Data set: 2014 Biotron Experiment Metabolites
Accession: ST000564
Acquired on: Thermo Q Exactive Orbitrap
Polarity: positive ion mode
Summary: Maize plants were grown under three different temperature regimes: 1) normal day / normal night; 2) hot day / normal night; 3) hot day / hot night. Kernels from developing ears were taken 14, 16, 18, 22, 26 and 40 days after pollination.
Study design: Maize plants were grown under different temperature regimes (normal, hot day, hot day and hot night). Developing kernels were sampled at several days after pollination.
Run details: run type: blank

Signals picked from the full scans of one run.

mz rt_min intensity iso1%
83.0529 13.62 2.1e5 -
112.0762 13.62 9.4e4 -
420.7643 13.62 3.7e4 -
110.0799 13.63 4.1e4 -
153.0773 13.63 3.7e4 -
81.5211 13.63 3.1e5 -
119.0608 13.63 2.0e5 -
101.0607 13.64 7.2e4 -
459.3563 13.64 6.4e4 -
137.0963 13.64 4.0e4 -
311.2214 13.64 1.5e5 22
155.1068 13.64 1.0e5 -
355.2242 13.64 5.5e4 -
162.0664 13.64 4.2e4 -
394.3290 13.65 1.6e5 28
372.3476 13.65 1.1e5 31
330.2642 13.66 1.1e5 -
149.0824 13.66 1.7e5 -
335.2194 13.67 2.3e5 19
167.0341 13.67 9.3e4 -
149.0235 13.67 8.3e4 -
112.0622 13.67 7.7e4 -
249.1850 13.67 6.7e4 -
352.3059 13.67 4.4e4 -
155.1181 13.67 4.0e4 -
176.0821 13.67 3.8e4 -
120.0561 13.67 3.2e5 -
126.0777 13.67 1.6e5 -
84.0814 13.67 1.2e5 -
98.0608 13.67 7.4e4 -
314.2399 13.67 4.0e4 -
198.1028 13.67 3.9e4 -
279.1591 13.68 1.9e5 18
121.0765 13.68 1.1e5 -
297.2423 13.68 8.5e4 -
293.2113 13.68 7.2e4 -
228.2687 13.68 6.3e4 -
97.0515 13.68 4.7e4 -
320.2560 13.68 3.6e4 -
333.2038 13.69 1.0e5 -
332.1493 13.70 5.2e4 -
313.2366 13.71 2.1e5 -
308.2794 13.71 1.4e5 -
149.0599 13.71 1.3e5 -
315.1230 13.71 8.0e4 -
319.2245 13.71 5.2e4 -
322.2948 13.71 4.1e4 -
110.5222 13.71 1.9e5 -
307.2241 13.71 1.1e5 -
291.2533 13.71 8.8e4 -
704.4864 13.71 5.1e4 42
135.0667 13.72 2.5e5 -
83.0532 13.72 2.0e5 -
285.2425 13.72 4.7e4 -
111.0558 13.72 2.5e5 -
135.0556 13.72 9.7e4 -
111.0669 13.73 2.5e5 -
127.0870 13.73 2.1e5 -
270.2429 13.73 1.2e5 -
279.2321 13.73 6.4e4 -
99.0672 13.73 6.2e4 -
124.1125 13.73 4.6e4 -
297.2617 13.73 1.7e5 -
292.2246 13.73 1.3e5 22
281.2478 13.73 3.8e4 -
374.3269 13.73 3.8e4 -
83.0811 13.74 2.0e5 -
499.3139 13.74 9.9e4 24
328.2483 13.74 6.3e4 -
454.3297 13.74 6.0e4 -
437.2074 13.74 4.2e4 -
430.2927 13.75 1.1e5 19
444.3090 13.75 1.1e5 31
85.0515 13.75 5.3e4 -
185.0824 13.75 5.0e4 -
131.0606 13.75 4.0e4 -
457.3044 13.76 2.6e5 24
81.5211 13.76 2.4e5 -
89.5072 13.76 1.8e5 -
110.5222 13.77 2.0e5 -
85.0678 13.77 4.9e4 -
83.0455 13.77 5.8e4 -
161.0712 13.78 3.8e4 -
83.0812 13.78 2.0e5 -
83.0490 13.78 5.1e4 -
269.2090 13.80 2.4e5 14
247.2267 13.80 1.8e5 16
170.0965 13.81 1.1e5 21
83.0450 13.81 8.1e4 -
126.0776 13.81 1.3e5 -
362.2664 13.82 5.5e4 -
81.5211 13.82 2.4e5 -
331.2358 13.83 5.7e4 -
251.1282 13.83 4.2e4 -
496.3396 13.84 2.3e5 30
271.2269 13.84 1.4e5 -
338.2673 13.84 4.2e4 -
316.2843 13.85 1.3e5 24
309.2538 13.85 6.8e4 -
388.2825 13.85 4.6e4 -
159.1382 13.85 4.0e4 -
354.3113 13.86 3.9e5 -
341.3167 13.86 1.1e5 -
373.2707 13.86 6.2e4 -
320.2468 13.86 4.9e4 -
394.3288 13.87 7.8e4 -
319.2434 13.87 3.8e5 -
327.3006 13.87 1.2e5 -
334.2149 13.87 1.1e5 -
372.3477 13.87 7.9e4 -
355.3145 13.87 6.6e4 -
277.2163 13.87 3.7e4 -
613.4930 13.87 3.7e4 -
522.3561 13.89 5.3e4 -
89.5072 13.90 1.7e5 -
126.0777 13.90 1.4e5 -
313.2374 13.90 1.1e5 -
330.2643 13.90 1.0e5 -
188.1184 13.90 4.0e4 -
109.0514 13.90 6.1e4 -
148.0870 13.91 2.3e5 -
163.0979 13.91 1.1e5 -
147.0918 13.91 1.1e5 -
268.2274 13.91 4.0e4 -
144.0558 13.91 3.8e4 -
211.2060 13.91 3.7e4 -
110.5222 13.91 2.1e5 -
335.2195 13.91 1.3e5 -
279.1016 13.92 1.3e5 26
291.1932 13.92 8.1e4 -
251.0706 13.92 4.5e4 -
240.2321 13.92 1.7e5 -
159.0668 13.92 6.4e4 -
195.1231 13.92 3.6e4 -
286.2379 13.93 6.2e4 -
255.1957 13.93 3.6e4 -
314.2693 13.94 3.7e4 -
112.0510 13.94 9.8e4 -
175.0981 13.94 7.1e4 -
176.0934 13.94 5.4e4 -
81.5211 13.95 2.1e5 -
83.0530 13.95 1.8e5 -
101.0605 13.95 7.3e4 -
190.0977 13.96 4.0e4 -
108.0561 13.96 3.3e5 6
89.5071 13.97 1.5e5 -
204.1384 13.97 1.2e5 -
123.0462 13.97 3.8e4 -
308.2222 13.98 6.2e4 -
336.2510 13.98 4.2e4 -
311.2214 13.99 1.2e5 -
309.2537 13.99 8.1e4 -
331.2356 13.99 7.1e4 -
392.3141 13.99 4.4e4 -
131.0607 13.99 3.6e4 -
81.5209 14.00 1.7e5 -
126.0777 14.01 1.3e5 -
127.1122 14.01 3.8e4 -
327.3008 14.02 9.8e4 -
522.3559 14.02 5.2e4 -
405.2631 14.02 3.7e4 -
354.3113 14.02 2.7e5 -
83.0813 14.02 2.1e5 -
213.1136 14.02 5.5e4 -
170.0715 14.02 3.6e4 -
133.0764 14.04 1.9e5 -
136.0619 14.04 1.3e5 -
139.0868 14.04 1.2e5 -
270.2429 14.04 1.1e5 -
445.2567 14.04 6.4e4 -
293.2114 14.04 4.6e4 -
292.2250 14.04 4.3e4 -
174.0775 14.04 4.2e4 -
83.0725 14.04 4.2e4 -
193.1590 14.04 3.7e4 -
341.3166 14.04 7.4e4 -
334.2148 14.04 6.8e4 -
158.0716 14.04 4.9e4 -
266.1498 14.04 3.6e4 -
308.0892 14.05 2.2e5 14
83.0804 14.05 1.6e5 -
150.0664 14.05 6.4e4 -
107.0610 14.05 5.3e4 -
96.0815 14.05 5.2e4 -
355.3149 14.05 5.0e4 -
184.0873 14.05 4.5e4 -
186.1028 14.05 4.4e4 -
145.0762 14.05 6.3e4 -
235.1696 14.05 5.5e4 -
163.0867 14.05 4.9e4 -
164.0821 14.05 4.8e4 -
221.1540 14.06 7.9e4 -
177.1136 14.06 6.0e4 -
243.1357 14.06 5.1e4 -
253.2162 14.06 4.3e4 -
392.3139 14.06 3.7e4 -
209.1539 14.07 1.2e5 -
174.1029 14.08 7.7e4 -
164.0934 14.08 6.8e4 -
139.0616 14.09 3.8e4 -
83.0771 14.09 1.0e5 -
83.0529 14.10 1.8e5 -
136.0508 14.10 6.0e4 -
255.2318 14.10 5.4e4 -
413.2792 14.10 4.8e4 -
226.2165 14.10 4.3e4 -
81.5211 14.10 1.9e5 -
89.5073 14.10 1.6e5 -
146.0715 14.10 8.3e4 -
101.0605 14.10 7.6e4 -
161.1076 14.11 6.5e4 -
137.0712 14.11 9.8e4 -
272.2587 14.11 8.0e4 -
258.2794 14.12 7.0e4 -
766.5332 14.12 4.5e4 -
89.5071 14.13 1.6e5 -
122.0718 14.14 4.6e5 -
84.0563 14.14 3.8e5 -
111.0670 14.14 2.5e5 -
96.0563 14.14 1.7e5 -
126.0778 14.14 1.7e5 -
135.0920 14.14 1.1e5 -
137.0824 14.14 9.0e4 -
127.0619 14.14 6.2e4 -
173.0823 14.14 5.8e4 -
199.0979 14.14 4.6e4 -
190.1089 14.14 4.2e4 -
190.1343 14.14 3.8e4 -
175.1233 14.14 3.8e4 -
136.0871 14.14 2.5e5 -
722.5053 14.14 5.5e4 -
81.5210 14.16 1.7e5 -
390.2981 14.16 5.8e4 -
165.0773 14.16 3.7e4 -
172.0870 14.17 6.0e4 -
124.0952 14.17 3.6e4 -
110.5222 14.18 2.2e5 -
269.2113 14.18 1.9e5 15
89.5072 14.18 1.7e5 -
123.0493 14.18 1.2e5 -
173.1077 14.18 4.9e4 -
81.5211 14.18 1.5e5 -
279.2321 14.19 1.1e5 21
191.0860 14.19 4.3e4 -
678.4780 14.20 7.5e4 -
111.5414 14.20 5.6e4 -
152.0821 14.22 7.6e4 -
149.1076 14.22 6.2e4 -
187.0979 14.22 5.5e4 -
140.0933 14.22 4.2e4 -
134.0717 14.22 4.4e5 -
112.0874 14.22 1.6e5 -
150.1027 14.22 1.4e5 -
161.0824 14.22 1.0e5 -
150.0777 14.22 9.7e4 -
163.1232 14.22 4.9e4 -
524.3719 14.22 4.4e4 -
388.2824 14.22 4.3e4 -
81.5210 14.25 1.5e5 -
634.4527 14.25 1.3e5 39
249.1850 14.27 7.7e4 -
364.2233 14.27 4.1e4 -
346.2716 14.27 3.6e4 -
126.0777 14.28 1.6e5 -
160.0871 14.28 9.7e4 -
330.2644 14.28 3.7e4 -
83.0693 14.29 2.3e5 -
363.2198 14.29 1.5e5 -
295.2268 14.29 2.3e5 -
89.5072 14.29 1.8e5 -
81.5211 14.29 1.4e5 -
297.2616 14.29 9.4e4 -
95.0610 14.30 4.8e5 -
111.0670 14.30 2.5e5 -
110.0969 14.30 6.4e4 -
324.2895 14.30 4.2e4 -
82.0661 14.30 4.0e4 -
590.4258 14.32 1.4e5 36
317.2089 14.32 7.4e4 -
201.1135 14.32 4.5e4 -
353.2796 14.32 4.4e4 -
124.0952 14.32 4.0e4 -
362.2665 14.32 3.9e4 -
390.2984 14.32 3.8e4 -
221.1174 14.33 4.5e5 11
294.2068 14.33 2.8e5 19
277.1801 14.33 2.6e5 19
203.1071 14.33 5.0e4 -
308.2222 14.34 7.5e4 -
255.2317 14.34 5.9e4 -
322.2373 14.34 5.2e4 -
306.2065 14.34 4.5e4 -
356.2793 14.34 3.7e4 -
361.2351 14.35 5.0e4 -
89.5071 14.36 1.8e5 -
283.2269 14.36 3.9e4 -
322.2951 14.37 5.1e4 -
441.2255 14.37 3.6e4 -
551.3554 14.38 4.7e4 -
294.2429 14.38 1.4e5 -
312.2536 14.39 1.3e5 21
546.4003 14.41 1.6e5 35
334.2350 14.41 7.6e4 -
295.2465 14.41 3.9e4 -
126.0776 14.41 1.5e5 -
356.3269 14.41 5.2e4 -
320.2561 14.42 1.4e5 18
298.2742 14.42 1.3e5 25
195.1018 14.42 9.9e4 -
280.2639 14.42 8.1e4 -
283.2633 14.42 4.0e4 -
81.5210 14.42 1.1e5 -
390.2977 14.43 4.5e4 -
233.1904 14.43 3.9e4 -
218.1543 14.43 3.8e4 -
89.5071 14.46 1.6e5 -
502.3746 14.46 1.4e5 35
283.2253 14.46 5.3e4 -
252.2322 14.46 4.0e4 -
261.2427 14.46 3.7e4 -
296.2303 14.46 4.5e4 -
277.2163 14.46 3.6e4 -
507.3301 14.47 5.1e4 -
110.5222 14.48 2.3e5 -
83.0812 14.48 2.2e5 -
89.5071 14.48 1.8e5 -
352.2911 14.48 3.6e4 -
331.2243 14.48 6.1e4 -
81.5210 14.49 1.0e5 -
421.2660 14.49 4.0e4 -
386.3989 14.50 8.0e4 -
130.5220 14.50 4.4e4 -
121.1016 14.50 3.9e4 -
135.0749 14.50 3.7e4 -
251.1643 14.51 4.9e4 -
458.3470 14.52 1.4e5 -
286.2378 14.52 5.5e4 -
795.5720 14.52 3.6e4 -
269.2113 14.53 1.7e5 26
126.0777 14.53 1.2e5 -
81.5211 14.53 1.1e5 -
463.3035 14.53 7.6e4 -
225.2217 14.54 1.0e5 -
89.5072 14.55 2.0e5 -
718.5752 14.55 3.7e4 -
311.1640 14.56 6.6e4 -
89.5072 14.57 1.8e5 -
83.0458 14.57 6.7e4 -
83.0528 14.58 2.2e5 -
99.5318 14.58 3.8e4 -
414.3214 14.58 1.0e5 -
357.3016 14.60 3.9e4 -
419.2767 14.60 6.4e4 -
355.2670 14.60 5.1e4 -
184.0873 14.61 3.6e4 -
277.2161 14.62 4.1e4 -
89.5072 14.62 1.9e5 -
295.2267 14.63 2.0e5 19
312.2535 14.63 1.2e5 21
326.2688 14.63 3.8e4 -
253.2161 14.63 5.7e4 -
436.2699 14.63 4.4e4 -
317.2091 14.64 1.4e5 -
271.2269 14.65 1.1e5 -
353.2798 14.65 4.3e4 -
278.1834 14.65 3.7e4 -
441.2255 14.65 3.9e4 -
700.5508 14.66 8.8e4 -
89.5072 14.67 1.7e5 -
277.1800 14.67 1.7e5 -
262.1441 14.67 8.5e4 -
123.0493 14.67 8.2e4 -
375.2501 14.67 4.8e4 -
200.0932 14.67 3.8e4 -
207.0808 14.68 3.8e5 17
83.0405 14.68 1.9e5 -
370.2949 14.68 7.7e4 -
124.0952 14.68 3.9e4 -
512.4161 14.68 3.9e4 -
83.0527 14.68 1.8e5 -
89.5071 14.70 1.7e5 -
469.3789 14.70 4.2e4 -
130.5220 14.70 4.2e4 -
448.3182 14.71 1.9e5 -
310.2380 14.71 1.7e5 20
360.1808 14.72 4.6e4 -
469.2966 14.72 1.5e5 25
163.0757 14.72 8.5e4 -
365.1364 14.73 1.3e5 29
279.2321 14.73 1.2e5 -
324.2894 14.74 2.0e5 21
346.2714 14.74 1.2e5 23
468.3894 14.74 9.4e4 -
278.2479 14.74 5.8e4 -
382.3427 14.74 5.4e4 -
319.2240 14.74 4.7e4 -
85.0678 14.74 4.9e4 -
343.1542 14.75 8.1e4 -
83.0694 14.76 2.2e5 -
83.0404 14.76 1.6e5 -
